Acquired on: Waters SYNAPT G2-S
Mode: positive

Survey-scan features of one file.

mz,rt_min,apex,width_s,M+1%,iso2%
552.036,19.58,4.7e2,10,-,-
607.034,19.59,6.8e2,7,-,-
709.038,19.59,3.8e2,3,-,-
984.216,19.59,3.7e2,2,-,-
1025.247,19.59,4.5e2,8,-,-
258.271,19.59,4.0e2,4,-,-
836.200,19.60,7.2e2,17,-,-
688.174,19.60,7.2e2,7,-,-
1099.271,19.60,6.5e2,16,-,-
1131.258,19.60,8.2e2,7,62,-
1097.255,19.61,5.7e2,4,-,-
910.202,19.66,5.5e2,4,-,-
983.219,19.66,5.2e2,4,-,-
236.058,19.66,4.3e2,9,-,-
714.028,19.66,4.2e2,14,-,-
1194.035,19.66,6.7e2,14,-,-
909.202,19.66,4.7e2,7,-,-
819.061,19.66,3.9e2,12,-,-
236.055,19.67,3.6e2,9,-,-
909.222,19.69,7.6e2,6,-,-
715.031,19.70,5.9e2,22,-,-
391.038,19.70,5.8e2,7,-,-
1172.290,19.70,5.8e2,13,-,-
1130.244,19.70,3.8e2,5,-,-
503.030,19.70,8.6e2,5,-,-
1196.031,19.73,6.1e2,16,-,-
1198.021,19.73,4.6e2,3,-,-
836.191,19.73,4.6e2,12,-,-
230.241,19.74,4.3e2,7,-,-
876.232,19.75,6.5e2,10,-,-
1174.287,19.75,3.7e2,6,-,-
355.058,19.75,5.8e2,3,-,-
182.185,19.75,4.6e2,10,-,-
801.213,19.76,6.5e2,5,-,-
877.228,19.76,6.5e2,5,-,-
835.187,19.76,5.1e2,2,-,-
442.159,19.76,4.0e2,3,-,-
952.241,19.76,3.7e2,6,-,-
141.035,19.77,4.7e2,6,-,-
1130.271,19.78,6.3e2,2,-,-
688.176,19.78,5.4e2,6,-,-
1129.272,19.82,8.5e2,7,-,-
836.185,19.82,4.2e2,6,-,-
1171.301,19.82,3.7e2,3,-,-
689.169,19.83,5.4e2,2,-,-
1098.284,19.86,3.7e2,2,98,-
191.068,19.86,8.5e2,7,-,-
877.218,19.86,7.2e2,1,-,-
336.088,19.86,7.1e2,9,-,-
1169.291,19.86,6.9e2,13,-,-
258.269,19.86,4.5e2,2,-,-
802.209,19.86,4.3e2,4,-,-
1173.280,19.87,5.2e2,5,-,-
1196.029,19.87,4.3e2,4,-,-
487.491,19.88,6.7e2,3,-,-
1170.297,19.88,6.7e2,5,-,-
1058.246,19.88,5.4e2,11,49,-
362.355,19.88,3.8e2,3,-,-
133.029,19.88,4.4e2,2,-,-
950.248,19.89,7.8e2,3,-,-
1056.261,19.92,5.5e2,9,-,-
450.029,19.92,4.6e2,13,-,-
984.219,19.92,5.6e2,2,-,-
349.101,19.92,3.7e2,6,-,-
1098.260,19.92,6.8e2,3,96,-
1131.271,19.92,4.3e2,3,-,-
346.167,19.93,7.5e2,8,-,-
877.225,19.93,5.0e2,13,-,-
1025.245,19.93,4.9e2,4,-,-
876.234,19.96,7.8e2,9,-,-
1196.034,19.96,4.2e2,5,-,-
1057.258,19.97,8.0e2,5,-,-
1190.040,20.00,4.0e2,10,-,-
951.230,20.00,4.9e2,3,-,-
258.272,20.00,3.8e2,12,-,-
237.018,20.01,5.8e2,5,-,-
149.025,20.03,5.0e2,6,-,-
1171.301,20.03,5.9e2,5,-,-
340.036,20.03,4.8e2,6,-,-
355.057,20.03,4.6e2,2,-,-
249.069,20.05,4.9e2,16,-,-
141.034,20.05,7.4e2,8,-,-
711.038,20.05,5.9e2,3,-,-
285.325,20.05,3.7e2,12,-,-
801.215,20.05,6.4e2,4,-,-
688.174,20.05,5.9e2,3,-,-
1170.302,20.05,4.0e2,2,-,-
714.033,20.05,3.6e2,3,-,-
1024.268,20.06,6.8e2,3,-,-
1132.272,20.07,5.2e2,2,-,-
236.056,20.09,5.7e2,8,-,-
1025.254,20.09,6.6e2,6,-,-
1131.248,20.09,5.3e2,10,-,-
751.193,20.09,3.7e2,9,-,-
466.962,20.09,3.6e2,2,-,-
800.222,20.10,4.3e2,2,-,-
1058.240,20.12,6.7e2,3,-,-
875.211,20.12,6.6e2,3,-,-
337.087,20.12,4.3e2,10,-,-
1172.295,20.12,5.9e2,2,-,-
715.036,20.12,5.5e2,9,-,-
141.035,20.12,4.8e2,7,-,-
337.081,20.12,4.0e2,4,-,-
182.188,20.12,3.8e2,6,-,-
1099.261,20.12,3.8e2,12,-,-
950.231,20.14,8.1e2,5,-,-
362.357,20.20,5.0e2,6,-,-
1055.256,20.21,8.5e2,9,-,-
391.038,20.22,6.7e2,25,-,-
1057.257,20.22,6.1e2,7,-,-
711.035,20.23,4.6e2,15,-,-
442.044,20.23,5.0e2,14,-,-
983.242,20.23,4.2e2,7,-,-
1098.262,20.23,6.0e2,7,-,-
552.035,20.25,4.4e2,10,-,-
763.183,20.25,3.7e2,10,-,-
660.036,20.25,4.4e2,10,-,-
801.208,20.26,7.1e2,2,-,-
1198.026,20.26,5.4e2,4,-,-
710.173,20.26,4.6e2,17,-,-
539.141,20.27,4.9e2,10,-,-
713.028,20.28,5.6e2,7,-,-
355.057,20.28,5.3e2,22,-,-
1026.252,20.28,4.7e2,6,-,-
1130.248,20.29,5.9e2,4,-,-
1173.292,20.29,3.8e2,3,-,-
258.271,20.29,4.0e2,6,-,-
1192.047,20.29,4.0e2,2,-,-
242.278,20.29,5.2e2,14,-,-
605.035,20.35,7.1e2,16,38,-
1196.031,20.35,6.5e2,6,-,-
1194.032,20.36,6.4e2,15,-,-
711.040,20.36,5.8e2,7,-,-
338.038,20.36,5.6e2,25,-,-
550.038,20.36,4.9e2,2,-,-
113.004,20.36,3.8e2,12,-,-
338.035,20.38,3.8e2,3,-,-
395.033,20.38,4.7e2,9,-,-
1190.038,20.38,3.6e2,7,-,-
1057.235,20.39,5.1e2,3,-,-
1022.272,20.39,6.5e2,2,-,-
1172.287,20.40,7.3e2,7,-,-
800.220,20.40,4.8e2,1,-,-
1194.042,20.40,4.0e2,4,-,-
1058.231,20.40,3.8e2,3,78,-
713.034,20.40,6.9e2,10,-,-
1057.261,20.40,4.2e2,4,-,-
910.228,20.45,5.2e2,4,-,-
607.037,20.45,4.7e2,7,-,-
1096.285,20.46,7.0e2,5,-,-
133.029,20.46,4.2e2,6,-,-
336.042,20.46,4.0e2,9,-,-
149.023,20.51,8.7e2,15,-,-
1171.296,20.52,8.2e2,1,21,-
191.068,20.53,6.8e2,19,-,-
236.055,20.53,6.4e2,13,-,-
1097.254,20.53,3.8e2,6,-,-
1129.268,20.54,7.0e2,5,-,-
983.243,20.54,4.4e2,5,-,-
713.033,20.56,7.2e2,21,-,-
603.037,20.56,5.5e2,3,-,-
1172.282,20.57,8.5e2,3,-,-
1099.260,20.57,7.0e2,3,-,-
910.210,20.57,6.7e2,9,46,25
836.196,20.57,8.3e2,6,-,-
521.958,20.57,4.0e2,3,-,-
1173.292,20.60,4.1e2,6,-,-
442.042,20.60,6.9e2,25,-,-
1026.249,20.60,3.8e2,12,-,-
236.055,20.61,7.6e2,7,-,-
355.056,20.61,6.3e2,14,-,-
519.117,20.61,3.9e2,8,-,-
607.033,20.61,6.5e2,15,-,-
1025.262,20.61,5.5e2,5,-,-
71.049,20.61,3.7e2,3,-,-
609.030,20.61,4.2e2,9,-,-
539.140,20.62,4.2e2,8,-,-
1058.244,20.62,6.9e2,12,-,-
1173.279,20.62,5.7e2,9,-,-
1132.267,20.62,4.9e2,10,62,-
362.355,20.62,4.5e2,8,-,-
714.031,20.62,4.2e2,1,-,-
1057.227,20.62,4.1e2,8,-,-
336.087,20.63,6.5e2,8,-,-
751.198,20.63,4.7e2,11,-,-
802.206,20.63,4.5e2,5,-,-
836.191,20.64,7.0e2,6,29,28
517.966,20.75,4.2e2,9,-,-
982.247,20.77,5.4e2,7,-,-
689.174,20.77,4.1e2,4,-,-
689.167,20.78,5.3e2,9,-,-
389.042,20.78,3.6e2,8,-,-
1198.031,20.79,4.9e2,2,-,-
415.020,20.79,4.7e2,6,-,-
802.211,20.79,4.4e2,8,-,-
349.102,20.79,4.2e2,2,-,-
1196.030,20.79,5.5e2,14,-,-
951.240,20.80,7.5e2,9,48,25
801.218,20.80,4.8e2,1,-,-
1194.031,20.80,5.0e2,9,-,-
503.085,20.80,4.7e2,1,-,-
658.036,20.80,3.9e2,11,-,-
910.213,20.81,5.5e2,6,-,-
552.040,20.81,5.7e2,4,-,-
340.035,20.81,5.4e2,5,-,-
338.037,20.81,6.0e2,18,-,-
603.040,20.82,4.2e2,4,-,-
1192.040,20.85,5.3e2,6,-,-
715.031,20.85,5.1e2,9,-,-
1131.263,20.85,7.7e2,16,-,-
442.159,20.85,5.6e2,3,-,-
149.023,20.86,8.7e2,24,-,-
607.034,20.86,7.2e2,25,-,-
281.044,20.86,3.8e2,8,-,-
614.155,20.87,8.3e2,14,-,-
466.964,20.92,3.8e2,21,-,-
1190.044,20.94,4.0e2,12,-,-
1132.265,20.94,6.7e2,3,-,-
1169.301,20.96,4.3e2,6,-,-
984.227,20.96,7.9e2,6,-,-
983.220,20.96,6.7e2,3,-,-
877.224,20.96,6.4e2,5,-,-
539.140,20.96,3.9e2,6,-,-
711.036,20.96,5.6e2,11,53,-
984.239,20.96,5.3e2,9,-,-
951.227,20.96,4.8e2,7,-,-
763.181,20.96,4.3e2,17,-,-
614.148,20.97,6.6e2,2,-,-
263.097,20.98,3.9e2,20,-,-
713.033,20.99,6.5e2,21,-,-
338.037,20.99,5.2e2,13,-,-
910.220,21.02,5.6e2,6,-,-
230.241,21.02,4.2e2,17,-,-
554.033,21.02,4.7e2,5,-,-
1025.253,21.03,8.2e2,9,-,-
1058.252,21.03,6.3e2,6,-,-
552.037,21.03,5.3e2,7,-,-
391.037,21.05,4.7e2,6,-,-
160.048,21.07,8.2e2,5,-,-
521.963,21.07,4.9e2,25,-,-
605.041,21.08,3.7e2,9,-,-
338.040,21.08,6.1e2,15,-,-
391.039,21.08,5.7e2,13,-,-
362.356,21.08,3.8e2,20,-,-
519.116,21.08,3.7e2,18,-,-
836.188,21.11,5.5e2,11,63,-
1131.261,21.15,8.4e2,13,-,-
346.167,21.15,8.1e2,48,-,-
450.030,21.15,5.7e2,16,-,-
711.041,21.15,4.8e2,5,-,-
984.241,21.16,3.8e2,10,-,-
182.186,21.16,3.8e2,8,-,-
1172.281,21.16,8.7e2,3,-,-
751.198,21.16,4.8e2,3,-,-
911.213,21.16,4.1e2,7,-,-
1194.038,21.19,5.8e2,6,-,-
615.156,21.19,4.3e2,3,-,-
285.325,21.19,4.2e2,10,-,-
1095.257,21.20,5.1e2,5,-,-
230.101,21.20,6.5e2,7,-,-
603.039,21.20,4.4e2,11,-,-
468.961,21.20,3.7e2,13,-,-
1098.285,21.21,4.2e2,5,-,-
503.036,21.23,4.3e2,4,-,-
836.200,21.24,7.4e2,15,-,-
802.207,21.24,5.0e2,21,-,-
1192.044,21.24,4.8e2,7,-,-
326.364,21.24,3.6e2,2,-,-
517.966,21.25,4.4e2,18,-,-
242.277,21.25,6.3e2,20,-,-
355.057,21.27,7.3e2,3,-,-
801.215,21.27,5.7e2,5,-,-
1131.261,21.28,8.4e2,9,-,-
819.064,21.28,3.8e2,7,-,-
625.965,21.28,3.6e2,21,-,-
1099.266,21.29,6.6e2,8,-,-
1026.251,21.29,5.3e2,3,-,-
539.139,21.29,4.8e2,8,-,-
252.028,21.29,3.9e2,4,-,-
1196.032,21.30,5.8e2,6,-,-
258.271,21.31,5.6e2,15,-,-
237.051,21.31,5.5e2,8,-,-
1172.295,21.33,5.8e2,16,74,-
1058.234,21.33,4.1e2,3,-,-
442.159,21.33,4.5e2,7,-,-
1192.042,21.41,3.9e2,6,-,-
605.036,21.41,6.0e2,20,-,-
1173.277,21.41,4.5e2,7,66,-
985.227,21.41,4.2e2,14,-,-
802.207,21.42,3.9e2,8,-,-
336.089,21.42,4.9e2,11,-,-
503.088,21.42,4.6e2,17,-,-
952.234,21.42,3.9e2,6,-,-
1131.266,21.42,8.3e2,8,-,-
495.041,21.42,6.1e2,5,-,-
336.085,21.44,6.2e2,4,-,-
660.032,21.44,4.1e2,20,-,-
982.218,21.44,8.7e2,9,-,-
466.961,21.44,4.7e2,3,-,-
711.034,21.44,4.5e2,5,-,-
93.000,21.44,4.2e2,2,-,-
1173.287,21.44,3.8e2,3,-,-
982.245,21.46,6.2e2,3,-,-
1025.258,21.46,5.1e2,3,-,-
984.215,21.47,4.7e2,8,-,-
877.222,21.48,7.4e2,16,-,-
1099.270,21.48,6.3e2,11,-,-
689.168,21.48,3.6e2,12,-,-
800.199,21.50,5.5e2,5,-,-
550.039,21.51,4.0e2,9,-,-
836.204,21.54,8.1e2,6,-,-
258.271,21.54,4.7e2,8,-,-
340.035,21.55,4.3e2,6,-,-
487.485,21.55,8.2e2,28,-,-
1132.264,21.55,7.5e2,5,24,-
336.087,21.55,5.1e2,10,-,-
1172.281,21.56,7.6e2,7,52,-
1194.030,21.56,5.4e2,24,-,-
230.241,21.56,4.9e2,13,-,-
1059.239,21.56,3.8e2,11,-,-
519.962,21.58,6.8e2,5,-,-
1026.255,21.59,4.8e2,6,-,-
609.030,21.59,4.3e2,6,-,-
715.028,21.59,4.0e2,9,-,-
802.216,21.59,3.9e2,5,-,-
1100.269,21.59,3.7e2,14,-,-
950.256,21.63,4.7e2,6,-,-
450.025,21.64,4.1e2,8,-,-
689.168,21.64,3.8e2,14,34,-
614.146,21.64,4.6e2,5,-,-
450.030,21.64,4.4e2,7,-,-
837.189,21.64,3.7e2,10,-,-
1192.029,21.64,3.6e2,6,-,-
910.211,21.65,8.0e2,12,-,-
550.603,21.66,8.6e2,16,51,-
1026.245,21.66,3.7e2,13,-,-
236.054,21.66,7.7e2,16,-,-
688.177,21.66,5.2e2,5,-,-
539.138,21.67,5.3e2,9,-,-
801.223,21.70,4.2e2,10,-,-
1054.230,21.71,4.9e2,6,-,-
395.032,21.72,3.9e2,18,-,-
281.042,21.72,3.6e2,6,-,-
1131.269,21.75,5.6e2,4,-,-
413.964,21.75,4.1e2,10,-,-
355.056,21.75,6.0e2,17,-,-
1025.240,21.75,5.4e2,4,-,-
877.218,21.75,5.0e2,3,-,-
326.367,21.75,3.8e2,28,-,-
92.999,21.75,3.7e2,7,-,-
910.221,21.76,6.8e2,6,-,-
554.034,21.78,5.8e2,3,-,-
1099.276,21.79,3.8e2,9,-,-
1025.253,21.79,8.2e2,2,-,-
1172.294,21.79,5.6e2,2,-,-
550.609,21.79,5.6e2,2,-,-
1196.029,21.79,4.9e2,10,-,-
1192.040,21.79,4.4e2,5,-,-
985.228,21.79,3.9e2,2,-,-
1131.258,21.80,8.4e2,18,-,-
710.175,21.80,5.5e2,5,-,-
258.272,21.80,4.4e2,11,-,-
503.029,21.81,6.1e2,14,-,-
442.160,21.81,4.8e2,11,-,-
550.603,21.81,7.2e2,11,-,-
1170.296,21.81,6.7e2,8,-,-
517.966,21.81,5.3e2,7,-,-
521.961,21.81,5.2e2,12,-,-
393.036,21.82,6.3e2,7,-,-
836.207,21.82,4.7e2,11,-,-
763.179,21.82,4.0e2,4,-,-
984.228,21.83,7.0e2,26,-,-
713.036,21.83,6.4e2,9,-,-
802.209,21.83,5.6e2,19,-,-
495.038,21.83,4.9e2,7,-,-
1196.040,21.83,3.8e2,9,-,-
1194.032,21.86,4.9e2,17,-,-
1057.231,21.86,4.9e2,10,-,-
951.250,21.86,4.7e2,10,-,-
464.965,21.86,4.0e2,21,-,-
735.959,21.86,3.8e2,5,-,-
389.041,21.89,3.7e2,10,-,-
715.027,21.90,4.4e2,9,-,-
1173.292,21.92,4.1e2,8,-,-
552.036,21.92,4.0e2,23,-,-
279.083,21.92,3.7e2,8,-,-
519.116,21.94,4.3e2,20,-,-
751.198,21.94,4.2e2,7,-,-
605.039,21.96,4.6e2,7,-,-
625.965,21.96,3.8e2,3,-,-
762.186,21.97,8.5e2,3,-,-
1198.026,21.97,4.1e2,20,-,-
982.218,21.99,7.7e2,3,-,-
658.037,21.99,3.7e2,4,-,-
877.216,21.99,4.5e2,7,76,-
1170.274,22.01,7.9e2,2,-,-
362.354,22.01,5.6e2,8,-,-
1058.233,22.01,3.9e2,19,-,-
515.510,22.02,6.9e2,8,39,-
711.036,22.02,4.8e2,11,-,-
